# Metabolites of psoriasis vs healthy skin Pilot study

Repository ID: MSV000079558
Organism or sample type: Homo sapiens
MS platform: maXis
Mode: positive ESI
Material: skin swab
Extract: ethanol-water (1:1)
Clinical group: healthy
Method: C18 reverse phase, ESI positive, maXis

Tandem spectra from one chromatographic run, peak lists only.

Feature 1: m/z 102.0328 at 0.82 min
    79.0186|100
    84.9793|42
    85.0270|37
    88.0263|42
    97.0285|80

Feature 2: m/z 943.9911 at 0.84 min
    132.9921|12
    157.0850|15
    523.7241|11
    571.3318|8
    690.9225|10
    725.4496|9
    728.9503|4
    768.5862|11
    784.4515|14
    822.7072|12
    835.0638|9
    838.9230|9
    840.3688|2
    846.6332|6
    883.5021|6
    889.0415|2
    902.9957|5
    943.9879|100

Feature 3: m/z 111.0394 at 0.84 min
    79.0164|50
    87.0030|99
    88.0226|46
    93.0019|11
    96.0070|100
    98.0809|26
    99.0128|89
    100.0337|40

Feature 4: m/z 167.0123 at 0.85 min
    84.9592|100
    88.9501|35
    105.0295|30
    124.0796|38
    125.9890|49
    135.0472|47
    143.9973|38
    144.9563|56
    144.9962|36
    145.0800|32
    148.9801|34
    151.0989|41
    152.8927|13
    167.0141|52

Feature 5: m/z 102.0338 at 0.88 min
    79.0164|98
    88.0219|100
    92.0401|14
    97.0304|54
    100.0297|55

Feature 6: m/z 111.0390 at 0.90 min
    79.0163|76
    87.0016|94
    88.0244|23
    97.0284|46
    97.0500|15
    98.1065|26
    98.9886|100
    99.0084|71

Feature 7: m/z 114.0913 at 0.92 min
    111.5242|25
    114.0909|100

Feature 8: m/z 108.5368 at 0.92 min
    90.9486|100
    100.0416|82
    101.0103|10

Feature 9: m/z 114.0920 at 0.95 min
    113.0240|22
    114.0662|9
    114.0912|100
    114.1193|21

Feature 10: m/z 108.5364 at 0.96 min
    87.0065|100
    88.0244|86
    90.9467|38
    96.0109|65

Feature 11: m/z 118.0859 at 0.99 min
    94.7741|46
    103.3373|30
    118.0880|100

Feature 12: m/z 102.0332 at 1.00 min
    79.0552|13
    79.0977|12
    79.1136|18
    84.0782|37
    88.0236|100
    97.0284|50
